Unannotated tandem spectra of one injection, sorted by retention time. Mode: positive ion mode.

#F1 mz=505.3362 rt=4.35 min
147.0628 5
296.1208 6
396.2478 7
408.4764 6
415.0148 7
447.0749 7
453.5012 10
465.0408 7
502.4077 6
505.3379 100

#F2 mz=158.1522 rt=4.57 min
88.0693 6
115.9554 7
117.0065 5
126.9550 5
126.9724 6
130.9683 7
141.9607 7
158.1529 100

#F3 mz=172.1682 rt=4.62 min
90.9025 8
94.0726 6
116.9114 8
131.9345 8
132.0019 9
132.0886 6
146.9133 6
149.9403 23
155.9715 7
172.1690 100

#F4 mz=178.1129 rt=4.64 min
91.0552 18
119.0493 100
127.9690 19
131.0040 26
132.9801 18
135.1149 15
142.0307 23
150.0295 18
155.0024 18
169.0535 19

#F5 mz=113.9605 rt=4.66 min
90.9476 58
113.9628 100

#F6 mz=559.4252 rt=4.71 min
117.0888 66
175.1284 30
233.1804 34
291.2106 45
296.1955 47
309.2285 34
481.3632 25
541.3930 100
554.9112 25
559.4229 52

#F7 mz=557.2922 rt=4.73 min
134.0900 7
233.1769 5
258.9594 6
323.0591 5
336.9929 5
472.1150 5
500.2703 5
531.3046 6
541.3992 11
557.2956 100

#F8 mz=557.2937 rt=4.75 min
117.0889 11
151.0392 7
357.2443 6
389.2181 6
390.1767 7
433.6909 6
505.3480 8
513.2384 6
541.6599 6
557.2942 100

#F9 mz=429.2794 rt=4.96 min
197.1331 9
217.1149 9
222.0297 8
267.1738 10
343.1333 9
390.0408 15
406.1539 9
414.6617 10
427.4553 9
429.2828 100

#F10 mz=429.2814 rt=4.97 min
107.0723 9
133.0625 16
171.1198 10
203.1200 8
274.8810 10
278.8120 10
352.9628 9
387.2341 9
391.1411 19
429.2847 100

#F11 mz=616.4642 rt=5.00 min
223.9381 41
245.9363 72
289.9401 47
309.9512 36
331.9518 38
393.9668 40
475.9943 37
540.0058 100
558.0192 57
616.4672 57

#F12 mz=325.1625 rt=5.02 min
79.0528 30
81.0702 16
115.9562 16
123.1143 99
133.0990 19
163.1511 29
263.1630 42
265.1380 30
315.1903 18
323.1803 100

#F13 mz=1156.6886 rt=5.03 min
214.0813 13
338.2096 17
538.3207 22
556.3364 29
601.3370 16
628.3353 13
670.4030 16
710.3865 15
945.5248 25
1156.6780 100

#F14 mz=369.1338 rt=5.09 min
145.0250 27
149.0575 10
161.0589 24
175.0727 19
177.0545 100
178.0562 12
245.0782 9
285.1139 34
367.3288 34
369.1372 53

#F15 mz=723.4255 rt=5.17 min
221.1427 11
318.1749 9
340.0744 9
373.2864 11
411.2495 100
412.2478 20
413.2689 19
427.2134 10
437.1904 35
597.0192 10

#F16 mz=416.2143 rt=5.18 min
83.0479 2
91.0530 3
107.0839 2
119.0843 100
120.0872 11
129.0536 2
135.0798 14
281.1379 2
357.1472 2
414.1662 4

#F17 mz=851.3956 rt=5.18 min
119.0833 16
129.0535 5
135.0787 5
147.0598 7
282.1395 5
303.1140 7
415.2115 8
437.1928 100
438.1959 67
439.2117 5

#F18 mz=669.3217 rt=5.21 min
146.0913 8
177.1055 7
222.9542 10
343.1270 11
357.1465 100
358.1562 42
395.1893 7
437.1946 25
651.2308 7
667.3324 8

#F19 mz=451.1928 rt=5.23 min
203.0556 16
383.0925 11
405.1562 14
421.1317 20
426.1441 100
427.1430 16
428.1356 17
428.1817 30
444.1484 48
446.1793 13

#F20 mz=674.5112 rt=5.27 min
117.0889 91
131.0657 77
175.1170 97
176.1394 80
215.0874 80
221.1465 100
247.1557 80
321.1397 80
338.2637 77
461.7650 89

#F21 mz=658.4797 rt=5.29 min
117.0907 100
133.0984 10
175.1322 50
349.2562 16
379.1902 9
461.1770 9
488.6991 10
587.6152 10
597.9902 9
614.0814 9

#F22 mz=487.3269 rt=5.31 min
121.0992 14
305.1622 12
369.1271 15
387.1549 22
426.1378 19
426.1664 12
444.1601 27
461.1855 16
462.1932 13
487.3221 100

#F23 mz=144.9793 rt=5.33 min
118.0655 5
121.9661 100
122.9682 8
123.9619 4
131.9610 22
144.9811 16

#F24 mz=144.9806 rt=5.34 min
84.9583 6
85.0423 3
102.0922 2
117.0715 1
121.9651 100
124.0148 2
127.9780 1
131.9608 31
144.9812 23

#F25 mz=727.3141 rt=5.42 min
197.1340 13
226.1678 19
285.1845 11
413.2657 14
667.2935 14
669.2877 11
690.0062 11
703.3099 11
725.3297 34
727.3205 100

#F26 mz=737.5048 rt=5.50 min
147.1155 8
203.0281 9
243.1543 9
387.1752 7
422.1028 8
470.2156 10
717.2954 9
733.9948 10
735.3691 9
737.5079 100

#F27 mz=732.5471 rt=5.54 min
89.0594 23
131.0696 28
143.0875 19
318.2472 22
338.0668 21
383.2627 23
401.2907 24
523.2554 24
715.5201 25
732.5529 100

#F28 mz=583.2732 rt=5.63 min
121.1025 11
131.0830 12
145.1015 9
201.1620 44
202.1662 9
523.2484 29
558.0116 9
572.4506 9
581.3016 26
583.2783 100

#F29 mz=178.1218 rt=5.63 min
114.9490 4
119.0490 12
142.9805 6
167.0168 9
178.1207 100

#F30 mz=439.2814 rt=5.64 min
177.1619 8
193.1920 7
285.1853 8
318.2226 9
319.1910 11
352.2445 10
379.2020 19
436.1948 8
437.2483 14
439.2766 100

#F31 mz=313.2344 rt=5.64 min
83.0811 6
93.0436 7
137.1331 5
193.1091 6
207.0084 7
243.2137 6
251.2029 13
267.2287 10
300.1543 9
313.2341 100

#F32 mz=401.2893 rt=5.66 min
115.9566 12
118.0874 7
133.9712 10
145.0079 7
177.0161 7
221.1908 8
327.9824 7
336.9924 8
368.0070 12
401.2886 100

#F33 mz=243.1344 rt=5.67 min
115.9781 9
188.9819 16
240.8927 14
243.1381 100

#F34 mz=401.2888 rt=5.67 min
81.0696 7
84.0418 8
133.9668 9
155.0171 10
169.1211 7
295.9778 11
331.9556 9
356.9871 24
395.9613 7
401.2859 100

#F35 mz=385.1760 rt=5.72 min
131.0801 9
175.1440 8
187.1170 12
203.0306 9
266.0708 8
305.1215 11
342.3582 9
374.9940 8
383.2321 11
385.1763 100

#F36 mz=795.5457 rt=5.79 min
89.0574 3
224.9918 3
248.7948 3
251.1768 2
433.1585 3
609.2736 3
777.4092 3
791.5888 7
792.5876 7
795.5488 100

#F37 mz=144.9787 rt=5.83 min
102.8925 2
121.9313 3
121.9643 100
122.0145 3
122.1160 2
123.9485 2
124.0260 4
131.9611 32
144.9805 29

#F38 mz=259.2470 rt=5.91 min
85.1055 7
124.9808 5
212.2370 14
212.2592 5
230.2477 100
231.2483 24
240.2316 33
241.2405 7
252.9457 5
259.2439 69

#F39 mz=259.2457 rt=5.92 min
100.9909 5
212.2341 13
223.0500 5
230.2487 100
231.2505 17
232.2459 4
240.2319 43
241.2338 11
244.0121 4
259.2434 29

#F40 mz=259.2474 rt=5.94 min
150.1156 7
175.0609 4
198.2412 6
212.2306 5
226.2160 4
230.2471 100
231.2519 35
240.2325 36
241.2369 8
259.2478 31

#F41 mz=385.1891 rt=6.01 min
92.0561 84
149.0748 79
151.0172 79
157.0284 100
191.1233 84
205.1588 76
222.1932 87
325.8917 97
348.8793 82
350.1814 84

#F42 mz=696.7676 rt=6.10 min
89.0594 41
121.0618 38
133.0834 36
177.1074 26
578.3062 25
635.3463 23
637.3219 54
691.4266 26
695.1071 42
696.7587 100

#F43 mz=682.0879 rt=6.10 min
89.0594 86
133.0837 46
155.0983 28
177.1114 37
232.1327 41
311.2034 29
407.2014 35
680.1027 75
680.4344 69
682.0843 100

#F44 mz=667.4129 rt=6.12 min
85.0984 41
89.0576 67
133.0848 80
165.0855 46
177.1110 52
210.1212 43
660.3937 41
665.4332 62
665.7516 48
667.4146 100

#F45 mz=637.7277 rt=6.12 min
85.0987 19
89.0577 63
133.0855 61
177.1108 36
188.1028 19
210.1176 27
291.2322 22
632.3818 17
636.0756 23
637.7205 100

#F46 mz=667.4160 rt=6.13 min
89.0580 100
124.0805 33
133.0858 65
144.0771 34
177.1106 58
188.1036 44
199.1190 31
265.1653 49
291.2331 52
665.4119 39

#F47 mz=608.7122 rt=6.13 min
85.1009 31
89.0585 100
133.0842 87
177.1102 37
188.1024 58
221.1389 48
232.1242 29
247.2045 38
551.2807 29
608.7069 95

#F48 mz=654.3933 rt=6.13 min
89.0599 54
133.0849 53
166.0903 27
177.1092 26
451.2214 27
646.7271 30
647.0647 30
651.0748 26
652.3944 66
652.7342 100

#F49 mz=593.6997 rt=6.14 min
85.0994 53
89.0586 100
121.0626 52
133.0855 83
144.0752 28
166.0908 32
177.1103 57
291.2289 37
451.2392 29
593.6948 59

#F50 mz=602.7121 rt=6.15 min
85.1012 26
89.0580 87
121.0634 35
133.0850 84
155.0979 25
166.0907 34
177.1119 100
221.1384 24
407.2048 26
601.0045 27

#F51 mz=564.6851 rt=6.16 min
85.1011 43
89.0581 100
133.0849 89
166.0898 31
177.1117 56
221.1377 56
451.2354 29
558.6760 36
559.0176 34
564.6788 75

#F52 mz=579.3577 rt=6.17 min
85.1002 45
89.0583 83
121.0629 38
133.0849 100
166.0882 40
177.1121 54
188.1024 44
311.2095 34
451.2268 33
579.3543 36

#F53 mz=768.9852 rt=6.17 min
89.0583 34
133.0856 42
177.1113 37
221.1384 17
247.2053 14
291.2259 19
761.4720 16
766.5089 59
767.0104 29
768.9842 100

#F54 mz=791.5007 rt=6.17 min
87.0415 14
89.0583 31
133.0852 46
175.0980 13
177.1109 25
247.2048 22
788.5275 26
789.0256 48
789.5214 25
791.4998 100

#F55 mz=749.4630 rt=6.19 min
87.0412 6
89.0584 11
133.0848 13
247.2047 11
265.1650 8
291.2296 9
738.4598 9
746.9728 67
747.4759 49
749.4524 100

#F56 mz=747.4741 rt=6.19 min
89.0586 35
102.0671 19
133.0833 31
177.1125 17
247.2042 25
738.4579 15
744.4962 37
744.9938 39
745.4977 17
747.4755 100

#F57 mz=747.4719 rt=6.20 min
89.0583 29
133.0843 49
144.0747 22
177.1109 43
221.1401 17
247.2081 28
291.2280 21
744.4971 29
744.9912 52
747.4759 100

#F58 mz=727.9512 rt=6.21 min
89.0577 36
133.0829 25
165.0941 17
221.1394 14
247.2060 26
265.1648 17
407.2043 14
724.9581 100
725.4565 98
725.9589 32

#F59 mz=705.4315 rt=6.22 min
89.0581 10
133.0837 14
175.0970 5
177.1102 8
227.1995 10
694.4235 5
694.9343 5
702.9507 51
703.4468 31
705.4261 100

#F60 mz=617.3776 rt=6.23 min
89.0580 12
133.0849 14
227.1994 13
269.9367 13
331.9515 15
475.9942 16
540.0026 23
614.8925 25
615.3942 22
617.3704 100

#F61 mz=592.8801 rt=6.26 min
89.0578 45
133.0856 56
166.0870 18
177.1119 30
188.1033 13
247.2024 25
451.2274 18
584.3660 26
584.8705 22
592.8801 100

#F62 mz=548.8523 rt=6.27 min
85.1010 35
89.0609 36
121.0641 30
127.1471 33
133.0839 54
177.1129 52
311.2017 45
477.2680 47
477.7782 41
548.8513 100

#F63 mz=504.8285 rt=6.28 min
85.0992 60
127.1522 59
133.0836 100
149.0947 72
166.0870 71
188.1031 97
247.2036 63
291.2299 69
433.2383 53
496.3156 72

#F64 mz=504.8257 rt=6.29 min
85.1005 75
89.0605 93
121.0668 100
127.1478 52
133.0853 59
210.1193 71
221.1367 53
247.2043 73
291.2314 56
433.7493 85

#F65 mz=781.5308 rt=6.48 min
133.1019 2
161.1135 2
184.0743 2
400.1826 2
490.7716 2
662.3660 2
707.0214 2
777.5744 5
778.5851 2
781.5300 100

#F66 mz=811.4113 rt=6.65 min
129.0713 11
215.1849 12
451.2819 18
511.2937 11
691.3709 10
751.3945 39
781.3873 13
808.5356 14
809.4343 38
811.4143 100

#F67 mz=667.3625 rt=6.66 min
325.2033 12
427.2907 14
547.3241 28
605.3704 12
607.3530 42
608.3387 22
663.4631 15
664.4666 25
665.3792 30
667.3685 100

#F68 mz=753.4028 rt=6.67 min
220.1295 6
242.2950 6
462.8456 6
513.3174 7
573.3425 12
694.3853 10
715.1913 7
751.4332 21
751.5187 13
753.4039 100

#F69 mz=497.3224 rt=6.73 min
89.0571 15
133.0867 10
177.1078 12
188.1036 13
210.1134 7
232.1258 6
375.2503 15
435.2951 8
495.2947 91
497.3268 100

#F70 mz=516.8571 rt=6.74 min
81.0284 31
89.0579 100
117.0927 54
123.1206 49
133.0842 66
166.0907 64
175.1427 42
177.1122 79
295.6874 32
516.8539 38

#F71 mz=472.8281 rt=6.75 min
89.0577 65
123.1144 41
166.0864 37
177.1117 41
254.1429 33
276.1572 35
293.2502 32
353.2677 35
373.2124 68
464.3132 100

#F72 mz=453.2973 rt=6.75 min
80.0544 66
87.0327 31
89.0577 100
91.0757 45
121.0673 34
124.0810 34
133.0857 92
177.1170 30
178.1176 37
199.1243 61

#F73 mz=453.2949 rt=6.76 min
85.0994 10
89.0579 32
117.0902 5
133.0838 11
164.1098 7
188.1060 13
279.2118 6
351.2016 6
379.2404 5
453.2938 100

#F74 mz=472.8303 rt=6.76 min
85.1013 59
133.0827 90
135.1150 51
188.1043 54
232.1264 65
233.2230 55
363.1676 98
461.8268 61
464.3178 100
464.8196 54

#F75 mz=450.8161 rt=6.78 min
89.0598 100
141.1607 43
183.0789 49
188.1015 50
232.1221 67
254.1392 76
268.1467 45
333.1751 64
394.2149 43
442.2970 64

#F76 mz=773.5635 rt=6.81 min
87.0424 17
89.0563 21
133.0857 29
177.1107 27
184.0751 14
221.1377 20
255.2290 100
256.2412 22
397.2354 16
773.5690 64

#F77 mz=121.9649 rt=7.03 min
99.9462 6
121.9648 100

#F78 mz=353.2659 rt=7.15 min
129.0720 13
131.0826 8
139.1431 8
193.2000 11
230.1347 8
313.2901 17
314.2971 8
331.3081 45
332.3039 9
353.2647 100

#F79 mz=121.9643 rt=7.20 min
90.9446 4
103.9583 10
121.9643 100

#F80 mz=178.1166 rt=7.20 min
91.0523 11
119.0478 100

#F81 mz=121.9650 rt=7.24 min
82.9366 5
121.9653 100

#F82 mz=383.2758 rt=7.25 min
95.0114 9
173.0915 8
176.9478 12
207.9473 7
261.1755 7
341.3192 7
363.3224 8
365.2918 10
381.1862 8
383.2773 100

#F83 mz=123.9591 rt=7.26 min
83.0601 18
104.9419 8
121.9590 11
123.9622 100

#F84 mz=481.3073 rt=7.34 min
131.0674 6
239.2297 10
283.2615 43
284.2686 15
335.1992 6
371.2278 6
377.2118 6
439.9879 6
478.2933 6
481.3083 100

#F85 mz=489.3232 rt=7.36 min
89.0579 27
133.0887 20
139.1460 14
166.0879 39
188.1049 20
373.7191 16
478.3333 26
478.8063 14
478.8382 15
489.3236 100

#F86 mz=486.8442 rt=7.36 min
85.0965 58
89.0573 90
111.0715 33
133.0840 100
161.1182 62
177.1090 54
245.1900 41
373.2118 89
427.2904 36
485.1742 35

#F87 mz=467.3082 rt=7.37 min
85.0990 7
89.0578 9
133.0829 22
144.0776 7
177.1117 6
276.1570 6
283.2711 7
351.2216 6
351.7036 8
467.3098 100

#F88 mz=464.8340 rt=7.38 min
124.0785 61
133.0851 76
166.0870 97
188.1027 100
221.1148 64
232.1506 80
239.1716 68
340.2129 64
351.2111 93
424.3409 64

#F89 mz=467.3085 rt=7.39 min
85.0998 7
133.0841 10
144.0744 15
177.1058 6
254.1413 6
293.2187 8
395.2950 6
456.3176 16
456.8179 8
467.3118 100

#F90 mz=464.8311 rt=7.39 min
85.1007 72
89.0616 64
141.1613 33
221.0984 33
223.0506 34
227.2016 35
243.1501 36
421.3486 43
456.3317 100
456.8255 36

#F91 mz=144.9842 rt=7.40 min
121.9650 100
122.9673 3
123.9618 1
131.9605 32
133.9586 1
144.9807 31

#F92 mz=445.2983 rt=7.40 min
89.0583 12
133.0835 12
134.0859 5
172.1504 8
307.1672 5
434.2761 5
435.7993 6
442.8385 10
443.3322 8
445.2968 100

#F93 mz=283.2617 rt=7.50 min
83.0844 11
144.1328 8
158.1245 10
177.1681 10
181.1580 12
198.0862 16
207.8831 14
227.1179 11
242.2535 15
283.2590 100

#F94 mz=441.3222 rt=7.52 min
87.0429 6
182.0809 6
206.1629 6
383.3144 11
399.2030 9
399.2373 7
439.2865 14
439.3196 6
439.5184 6
441.3162 100

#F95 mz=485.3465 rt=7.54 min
81.0264 4
87.0450 10
404.1860 6
445.2135 7
483.3406 7
485.3476 100

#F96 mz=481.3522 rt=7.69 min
124.1112 6
142.1560 5
159.0841 5
197.9457 6
231.1713 4
283.1742 5
303.1378 5
380.8371 6
479.3318 6
481.3528 100

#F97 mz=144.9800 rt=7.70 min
121.9646 100
122.9675 2
123.9659 2
131.9605 30
144.9811 26

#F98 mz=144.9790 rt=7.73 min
121.9649 100
123.9645 3
131.9609 27
144.9812 30

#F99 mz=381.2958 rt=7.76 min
149.1363 7
151.0913 8
179.0875 6
195.0819 6
221.1520 6
258.2168 6
296.2936 8
319.1015 6
338.3376 38
381.2936 100

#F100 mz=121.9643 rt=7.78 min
80.9376 4
121.9638 100

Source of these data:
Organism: Homo sapiens
Mass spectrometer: maXis impact HD
Extract: 90% ethanol-water
Material: stool (fecal swab)
Method: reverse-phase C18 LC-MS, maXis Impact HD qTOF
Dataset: American Gut Phase 1 - Metabolomics
Repository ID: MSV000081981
